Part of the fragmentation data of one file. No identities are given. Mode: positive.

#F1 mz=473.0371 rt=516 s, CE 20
BEGIN PEAKS
[133.052, 5%]
[162.069, 5%]
[186.865, 6%]
[201.849, 6%]
[226.970, 5%]
[240.882, 5%]
[244.980, 17%]
[262.006, 7%]
[262.990, 23%]
[284.025, 6%]
[295.024, 18%]
[296.022, 80%]
[297.020, 7%]
[335.026, 100%]
[353.038, 94%]
[371.048, 30%]
[375.979, 9%]
[453.346, 5%]
END PEAKS

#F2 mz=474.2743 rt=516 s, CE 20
BEGIN PEAKS
[175.079, 22%]
[192.106, 100%]
[283.176, 2%]
[415.018, 3%]
[415.091, 2%]
END PEAKS

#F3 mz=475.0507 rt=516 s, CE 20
BEGIN PEAKS
[120.937, 5%]
[147.147, 4%]
[175.079, 16%]
[192.105, 28%]
[193.109, 8%]
[204.976, 12%]
[256.995, 5%]
[292.992, 36%]
[299.018, 13%]
[317.030, 21%]
[319.109, 4%]
[335.006, 8%]
[397.008, 6%]
[415.017, 100%]
[415.090, 25%]
[416.017, 14%]
[433.027, 12%]
[433.103, 6%]
END PEAKS

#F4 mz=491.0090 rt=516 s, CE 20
BEGIN PEAKS
[116.083, 5%]
[259.076, 54%]
[273.043, 33%]
[277.086, 22%]
[303.065, 25%]
[304.017, 12%]
[315.135, 4%]
[321.076, 100%]
[321.334, 4%]
[327.033, 7%]
[339.086, 18%]
[353.000, 29%]
[370.024, 13%]
[373.039, 7%]
[389.176, 4%]
[411.122, 16%]
[419.691, 4%]
[444.298, 5%]
END PEAKS

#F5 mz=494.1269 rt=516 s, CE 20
BEGIN PEAKS
[252.040, 2%]
[318.095, 100%]
[494.128, 12%]
END PEAKS

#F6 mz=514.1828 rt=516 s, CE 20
BEGIN PEAKS
[119.060, 4%]
[163.847, 5%]
[309.766, 3%]
[355.780, 4%]
[496.172, 8%]
[514.183, 100%]
END PEAKS

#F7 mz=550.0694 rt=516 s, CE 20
BEGIN PEAKS
[136.048, 27%]
[170.996, 18%]
[189.007, 16%]
[244.979, 21%]
[250.954, 11%]
[262.990, 38%]
[277.038, 12%]
[321.038, 10%]
[341.000, 43%]
[359.011, 32%]
[374.037, 16%]
[377.020, 11%]
[380.065, 21%]
[384.989, 27%]
[392.047, 17%]
[403.001, 100%]
[421.011, 96%]
[550.069, 37%]
END PEAKS

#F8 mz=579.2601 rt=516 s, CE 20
BEGIN PEAKS
[178.214, 3%]
[341.118, 100%]
END PEAKS

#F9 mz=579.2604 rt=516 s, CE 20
BEGIN PEAKS
[92.868, 3%]
[105.139, 3%]
[148.133, 2%]
[156.895, 2%]
[171.057, 2%]
[173.137, 2%]
[178.226, 5%]
[188.241, 3%]
[227.060, 2%]
[251.076, 3%]
[341.119, 100%]
[341.143, 4%]
[392.213, 2%]
[405.818, 3%]
[407.405, 3%]
[462.110, 2%]
[467.129, 2%]
[523.458, 2%]
END PEAKS

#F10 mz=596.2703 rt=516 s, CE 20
BEGIN PEAKS
[65.906, 2%]
[66.088, 2%]
[91.914, 2%]
[137.084, 2%]
[158.005, 1%]
[177.993, 2%]
[234.049, 1%]
[258.185, 27%]
[299.092, 2%]
[300.095, 3%]
[301.294, 2%]
[301.317, 2%]
[306.988, 2%]
[325.198, 2%]
[393.155, 2%]
[398.057, 2%]
[525.920, 2%]
[596.270, 100%]
END PEAKS

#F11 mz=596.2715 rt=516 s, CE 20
BEGIN PEAKS
[223.253, 4%]
[237.198, 4%]
[258.186, 23%]
[265.174, 2%]
[281.085, 4%]
[309.021, 4%]
[355.082, 5%]
[437.215, 4%]
[505.600, 5%]
[507.328, 5%]
[527.439, 4%]
[537.044, 3%]
[537.756, 4%]
[596.271, 100%]
END PEAKS

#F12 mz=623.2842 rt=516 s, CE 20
BEGIN PEAKS
[305.158, 11%]
[341.119, 100%]
END PEAKS

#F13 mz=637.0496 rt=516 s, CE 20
BEGIN PEAKS
[114.066, 5%]
[157.006, 6%]
[176.970, 6%]
[178.226, 10%]
[232.985, 16%]
[335.026, 48%]
[352.053, 8%]
[353.037, 38%]
[358.931, 7%]
[371.047, 7%]
[382.900, 6%]
[386.894, 6%]
[414.985, 6%]
[432.010, 25%]
[432.995, 16%]
[450.020, 100%]
[461.866, 6%]
[468.030, 17%]
END PEAKS

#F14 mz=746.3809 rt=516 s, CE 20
BEGIN PEAKS
[54.987, 3%]
[102.034, 5%]
[148.071, 5%]
[232.985, 16%]
[242.205, 4%]
[255.029, 3%]
[418.483, 5%]
[420.659, 5%]
[446.903, 5%]
[463.782, 5%]
[499.294, 26%]
[514.145, 4%]
[539.123, 5%]
[541.033, 11%]
[558.365, 100%]
[580.828, 5%]
[611.462, 5%]
[746.378, 12%]
END PEAKS

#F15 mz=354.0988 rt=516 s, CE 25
BEGIN PEAKS
[85.029, 3%]
[133.065, 14%]
[140.875, 2%]
[153.071, 2%]
[160.112, 5%]
[173.071, 13%]
[178.086, 9%]
[185.092, 2%]
[193.086, 12%]
[196.061, 4%]
[213.089, 100%]
[215.081, 6%]
[233.092, 14%]
[241.155, 4%]
[251.987, 2%]
[293.046, 14%]
[308.900, 5%]
[354.096, 3%]
END PEAKS

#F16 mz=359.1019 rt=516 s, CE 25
BEGIN PEAKS
[104.992, 3%]
[118.971, 4%]
[178.227, 4%]
[183.113, 14%]
[187.008, 7%]
[199.028, 20%]
[213.024, 5%]
[217.038, 100%]
[221.004, 3%]
[233.011, 3%]
[235.049, 20%]
[239.014, 4%]
[242.977, 3%]
[257.051, 6%]
[271.029, 4%]
[301.076, 3%]
[316.964, 3%]
[359.102, 18%]
END PEAKS

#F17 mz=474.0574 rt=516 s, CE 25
BEGIN PEAKS
[213.006, 5%]
[236.024, 11%]
[269.032, 5%]
[270.033, 11%]
[280.014, 12%]
[298.025, 100%]
[299.035, 7%]
[316.036, 40%]
[340.036, 55%]
[352.036, 14%]
[354.016, 5%]
[368.031, 13%]
[380.030, 14%]
[396.025, 6%]
[398.041, 7%]
[410.041, 5%]
[456.048, 6%]
[474.060, 7%]
END PEAKS

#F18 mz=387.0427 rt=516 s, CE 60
BEGIN PEAKS
[56.965, 17%]
[84.960, 8%]
[91.054, 5%]
[105.070, 4%]
[110.072, 7%]
[153.022, 5%]
[155.000, 4%]
[155.038, 7%]
[161.012, 4%]
[171.033, 7%]
[173.049, 12%]
[181.018, 25%]
[182.995, 6%]
[195.011, 4%]
[199.028, 100%]
[217.039, 39%]
[253.034, 8%]
[279.050, 4%]
END PEAKS

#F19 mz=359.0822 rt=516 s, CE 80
BEGIN PEAKS
[56.965, 4%]
[63.943, 4%]
[80.945, 13%]
[98.956, 13%]
[116.966, 100%]
[121.028, 2%]
[130.982, 14%]
[140.966, 3%]
[142.982, 22%]
[154.982, 2%]
[156.998, 10%]
[168.997, 3%]
END PEAKS

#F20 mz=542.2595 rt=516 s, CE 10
BEGIN PEAKS
[67.975, 5%]
[85.077, 5%]
[107.042, 3%]
[123.098, 3%]
[246.216, 4%]
[287.175, 4%]
[287.195, 4%]
[290.884, 4%]
[298.818, 4%]
[334.952, 3%]
[334.972, 4%]
[336.076, 17%]
[348.224, 4%]
[388.108, 4%]
[542.259, 100%]
END PEAKS

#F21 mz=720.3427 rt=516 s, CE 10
BEGIN PEAKS
[87.906, 3%]
[132.902, 4%]
[178.225, 17%]
[189.087, 19%]
[232.986, 5%]
[311.169, 3%]
[381.159, 4%]
[383.148, 3%]
[433.836, 5%]
[485.495, 4%]
[503.272, 5%]
[513.016, 4%]
[532.033, 6%]
[541.067, 4%]
[554.803, 5%]
[614.836, 4%]
[635.784, 4%]
[720.342, 100%]
END PEAKS

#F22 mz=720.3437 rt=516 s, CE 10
BEGIN PEAKS
[97.961, 5%]
[104.979, 4%]
[153.902, 3%]
[189.087, 8%]
[308.766, 5%]
[322.931, 5%]
[350.413, 5%]
[382.042, 5%]
[388.949, 5%]
[433.066, 5%]
[435.723, 5%]
[509.552, 5%]
[530.622, 5%]
[612.044, 5%]
[720.343, 100%]
END PEAKS

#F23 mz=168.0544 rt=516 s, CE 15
BEGIN PEAKS
[84.960, 1%]
[104.031, 3%]
[116.966, 2%]
[116.997, 1%]
[117.039, 9%]
[126.044, 13%]
[130.046, 3%]
[139.052, 64%]
[139.982, 3%]
[146.041, 13%]
[148.057, 3%]
[155.047, 1%]
[165.048, 2%]
[168.054, 100%]
END PEAKS

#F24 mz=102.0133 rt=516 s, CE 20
BEGIN PEAKS
[56.965, 59%]
[59.930, 2%]
[59.941, 2%]
[60.958, 4%]
[61.007, 2%]
[70.013, 28%]
[78.997, 4%]
[79.018, 100%]
[86.026, 5%]
[88.023, 41%]
[90.001, 2%]
[97.008, 11%]
END PEAKS

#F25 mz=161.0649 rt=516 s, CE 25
BEGIN PEAKS
[56.965, 11%]
[72.937, 2%]
[82.018, 2%]
[91.023, 6%]
[91.054, 2%]
[100.991, 9%]
[104.031, 12%]
[113.036, 7%]
[116.975, 6%]
[117.039, 10%]
[119.002, 11%]
[126.044, 27%]
[132.970, 21%]
[139.052, 53%]
[145.018, 6%]
[148.057, 4%]
[150.980, 3%]
[161.065, 100%]
END PEAKS

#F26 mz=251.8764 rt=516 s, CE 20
BEGIN PEAKS
[161.973, 5%]
[163.988, 35%]
[179.983, 8%]
[181.999, 42%]
[205.999, 20%]
[208.014, 100%]
[210.903, 4%]
[211.028, 4%]
[223.904, 8%]
[226.025, 5%]
[228.913, 17%]
[228.924, 9%]
[228.981, 7%]
[229.001, 5%]
[229.039, 11%]
[241.915, 5%]
[247.050, 4%]
[250.025, 14%]
END PEAKS

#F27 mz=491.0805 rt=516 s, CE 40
BEGIN PEAKS
[97.992, 3%]
[116.002, 10%]
[134.013, 10%]
[188.039, 9%]
[203.034, 5%]
[206.049, 21%]
[218.049, 11%]
[224.060, 5%]
[230.049, 2%]
[242.049, 3%]
[248.060, 3%]
[259.076, 100%]
[260.060, 19%]
[262.990, 3%]
[273.042, 4%]
[275.071, 2%]
[277.086, 24%]
[278.071, 3%]
END PEAKS

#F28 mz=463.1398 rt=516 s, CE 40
BEGIN PEAKS
[97.992, 5%]
[116.002, 9%]
[134.013, 10%]
[178.229, 4%]
[188.038, 9%]
[196.954, 4%]
[206.049, 21%]
[217.038, 6%]
[218.049, 10%]
[224.060, 7%]
[242.049, 6%]
[259.076, 100%]
[260.060, 20%]
[267.059, 9%]
[277.086, 21%]
[281.034, 4%]
[299.044, 15%]
[317.055, 7%]
END PEAKS

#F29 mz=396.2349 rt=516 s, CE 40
BEGIN PEAKS
[107.050, 4%]
[114.066, 100%]
[120.081, 3%]
[194.049, 4%]
[212.059, 5%]
[217.039, 2%]
[220.097, 3%]
[233.012, 3%]
[238.039, 2%]
[253.039, 4%]
END PEAKS

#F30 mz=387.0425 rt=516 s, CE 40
BEGIN PEAKS
[57.070, 3%]
[110.071, 4%]
[133.065, 4%]
[147.117, 3%]
[178.225, 3%]
[181.017, 10%]
[182.011, 10%]
[196.112, 4%]
[199.028, 69%]
[211.096, 4%]
[211.131, 5%]
[217.039, 100%]
[235.049, 18%]
[260.040, 7%]
[262.990, 4%]
[279.050, 13%]
[280.052, 3%]
[284.051, 4%]
END PEAKS

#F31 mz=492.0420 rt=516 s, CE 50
BEGIN PEAKS
[61.040, 12%]
[97.991, 13%]
[98.987, 15%]
[116.002, 11%]
[116.997, 19%]
[134.012, 11%]
[135.008, 17%]
[163.007, 21%]
[181.017, 92%]
[199.028, 100%]
[206.048, 9%]
[218.049, 10%]
[223.039, 17%]
[226.969, 9%]
[241.050, 12%]
[244.979, 68%]
[262.990, 88%]
[287.002, 10%]
END PEAKS

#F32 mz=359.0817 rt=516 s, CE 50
BEGIN PEAKS
[98.956, 10%]
[104.992, 5%]
[116.966, 44%]
[118.971, 5%]
[121.028, 6%]
[130.982, 14%]
[138.987, 6%]
[140.070, 5%]
[142.982, 100%]
[154.982, 8%]
[156.998, 46%]
[168.997, 35%]
[183.013, 11%]
[187.008, 71%]
[192.998, 5%]
[201.024, 5%]
[213.011, 5%]
[213.024, 30%]
END PEAKS

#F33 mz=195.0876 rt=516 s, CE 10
BEGIN PEAKS
[195.088, 100%]
END PEAKS

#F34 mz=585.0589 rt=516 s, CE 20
BEGIN PEAKS
[170.997, 19%]
[189.007, 23%]
[232.986, 31%]
[244.979, 26%]
[250.953, 13%]
[262.990, 49%]
[268.964, 15%]
[277.038, 21%]
[322.990, 14%]
[341.000, 43%]
[359.011, 45%]
[377.022, 15%]
[384.990, 22%]
[403.001, 100%]
[409.026, 21%]
[421.011, 81%]
[427.037, 57%]
[445.048, 23%]
END PEAKS

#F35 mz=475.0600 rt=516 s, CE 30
BEGIN PEAKS
[122.970, 3%]
[143.159, 4%]
[178.044, 3%]
[199.028, 13%]
[215.001, 4%]
[217.039, 100%]
[222.848, 4%]
[235.028, 8%]
[235.049, 18%]
[253.039, 48%]
[271.049, 20%]
[299.142, 5%]
[314.985, 6%]
[332.996, 30%]
[351.007, 4%]
[354.147, 10%]
[395.102, 51%]
[445.076, 4%]
END PEAKS

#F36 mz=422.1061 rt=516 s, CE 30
BEGIN PEAKS
[246.074, 100%]
[246.112, 16%]
END PEAKS

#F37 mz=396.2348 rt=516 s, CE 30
BEGIN PEAKS
[107.049, 3%]
[114.066, 100%]
[120.081, 3%]
[194.049, 3%]
[202.086, 2%]
[212.060, 3%]
[217.038, 3%]
[220.097, 6%]
[220.134, 2%]
[233.012, 3%]
[238.039, 5%]
[253.039, 4%]
END PEAKS

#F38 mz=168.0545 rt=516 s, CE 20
BEGIN PEAKS
[56.965, 2%]
[84.960, 3%]
[104.031, 5%]
[113.036, 7%]
[116.966, 3%]
[117.039, 10%]
[126.044, 45%]
[133.034, 4%]
[138.066, 2%]
[139.052, 100%]
[139.982, 4%]
[146.042, 17%]
[148.057, 10%]
[155.047, 4%]
[163.028, 4%]
[168.055, 46%]
END PEAKS

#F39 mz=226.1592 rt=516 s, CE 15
BEGIN PEAKS
[161.970, 1%]
[163.148, 1%]
[180.102, 1%]
[180.175, 2%]
[181.018, 1%]
[198.020, 1%]
[198.185, 1%]
[199.028, 1%]
[203.034, 1%]
[208.043, 1%]
[208.097, 1%]
[208.133, 1%]
[208.170, 1%]
[226.159, 100%]
END PEAKS

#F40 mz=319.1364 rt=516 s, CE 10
BEGIN PEAKS
[319.136, 100%]
END PEAKS

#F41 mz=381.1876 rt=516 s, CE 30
BEGIN PEAKS
[84.080, 85%]
[95.085, 7%]
[97.064, 7%]
[123.080, 27%]
[129.102, 5%]
[130.086, 14%]
[141.091, 10%]
[147.112, 15%]
[164.070, 25%]
[171.083, 22%]
[206.154, 14%]
[235.082, 30%]
[254.157, 100%]
[255.160, 10%]
[269.186, 9%]
[317.189, 79%]
[318.192, 9%]
[381.187, 10%]
END PEAKS

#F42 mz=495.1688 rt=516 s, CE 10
BEGIN PEAKS
[319.137, 8%]
[495.168, 100%]
END PEAKS

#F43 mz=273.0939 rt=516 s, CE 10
BEGIN PEAKS
[250.038, 1%]
[273.094, 100%]
END PEAKS

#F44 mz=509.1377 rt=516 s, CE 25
BEGIN PEAKS
[277.048, 8%]
[277.096, 6%]
[278.047, 2%]
[321.123, 100%]
[509.137, 40%]
END PEAKS

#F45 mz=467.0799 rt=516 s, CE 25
BEGIN PEAKS
[105.033, 6%]
[176.989, 8%]
[194.999, 13%]
[213.010, 2%]
[236.023, 5%]
[244.031, 100%]
[245.034, 3%]
[254.033, 4%]
[262.042, 100%]
[263.045, 3%]
[280.052, 8%]
[288.021, 39%]
[303.065, 5%]
[306.032, 57%]
[320.061, 3%]
[341.936, 6%]
[347.055, 5%]
[467.080, 3%]
END PEAKS

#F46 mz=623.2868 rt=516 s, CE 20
BEGIN PEAKS
[305.157, 14%]
[341.119, 100%]
END PEAKS

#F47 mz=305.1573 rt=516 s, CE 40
BEGIN PEAKS
[100.076, 1%]
[305.157, 100%]
END PEAKS

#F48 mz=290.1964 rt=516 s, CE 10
BEGIN PEAKS
[85.029, 1%]
[145.050, 2%]
[201.010, 1%]
[266.962, 1%]
[290.196, 100%]
END PEAKS

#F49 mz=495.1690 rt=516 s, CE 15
BEGIN PEAKS
[319.137, 42%]
[495.169, 100%]
END PEAKS

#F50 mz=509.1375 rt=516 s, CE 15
BEGIN PEAKS
[277.048, 6%]
[278.047, 2%]
[295.059, 1%]
[320.984, 1%]
[321.038, 7%]
[321.123, 10%]
[339.049, 2%]
[509.137, 100%]
END PEAKS

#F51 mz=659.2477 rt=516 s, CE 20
BEGIN PEAKS
[341.118, 100%]
END PEAKS

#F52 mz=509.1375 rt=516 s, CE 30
BEGIN PEAKS
[233.070, 4%]
[277.049, 4%]
[277.096, 11%]
[321.123, 100%]
[509.137, 9%]
END PEAKS

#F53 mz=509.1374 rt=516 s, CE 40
BEGIN PEAKS
[156.991, 2%]
[163.028, 4%]
[189.044, 11%]
[207.055, 13%]
[215.059, 3%]
[233.070, 48%]
[251.081, 10%]
[259.086, 7%]
[277.049, 2%]
[277.096, 70%]
[321.123, 100%]
END PEAKS

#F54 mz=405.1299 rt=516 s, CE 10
BEGIN PEAKS
[194.089, 1%]
[229.047, 8%]
[229.097, 12%]
[344.939, 2%]
[405.130, 100%]
END PEAKS

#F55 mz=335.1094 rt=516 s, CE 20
BEGIN PEAKS
[149.023, 13%]
[194.997, 3%]
[203.059, 3%]
[213.007, 4%]
[221.070, 9%]
[233.070, 100%]
[247.086, 27%]
[251.081, 26%]
[251.899, 11%]
[265.926, 8%]
[269.910, 5%]
[270.870, 4%]
[277.096, 27%]
[288.880, 8%]
[291.112, 20%]
[293.024, 5%]
END PEAKS

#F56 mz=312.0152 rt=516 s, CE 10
BEGIN PEAKS
[180.088, 5%]
[194.079, 100%]
[195.083, 5%]
[248.900, 2%]
[295.012, 2%]
[312.015, 35%]
END PEAKS

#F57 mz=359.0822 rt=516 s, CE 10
BEGIN PEAKS
[62.060, 1%]
[178.992, 1%]
[182.081, 1%]
[183.003, 1%]
[183.065, 1%]
[183.085, 1%]
[183.112, 1%]
[221.003, 1%]
[239.014, 1%]
[257.050, 2%]
[271.029, 3%]
[297.154, 2%]
[298.158, 2%]
[301.076, 1%]
[315.055, 1%]
[330.993, 3%]
[341.024, 1%]
[359.082, 100%]
END PEAKS

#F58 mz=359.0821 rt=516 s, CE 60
BEGIN PEAKS
[56.965, 4%]
[80.945, 10%]
[98.956, 13%]
[116.966, 92%]
[121.029, 8%]
[130.982, 20%]
[138.987, 6%]
[140.966, 4%]
[142.982, 100%]
[154.982, 7%]
[156.998, 44%]
[160.993, 3%]
[168.998, 26%]
[171.013, 4%]
[183.013, 3%]
[187.008, 31%]
[192.998, 4%]
[213.023, 8%]
END PEAKS

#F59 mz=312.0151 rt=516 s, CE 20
BEGIN PEAKS
[180.087, 2%]
[194.079, 100%]
[195.083, 5%]
[248.900, 2%]
END PEAKS

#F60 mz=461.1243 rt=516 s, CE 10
BEGIN PEAKS
[319.061, 1%]
[461.124, 100%]
END PEAKS

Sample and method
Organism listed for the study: Homo sapiens
Project: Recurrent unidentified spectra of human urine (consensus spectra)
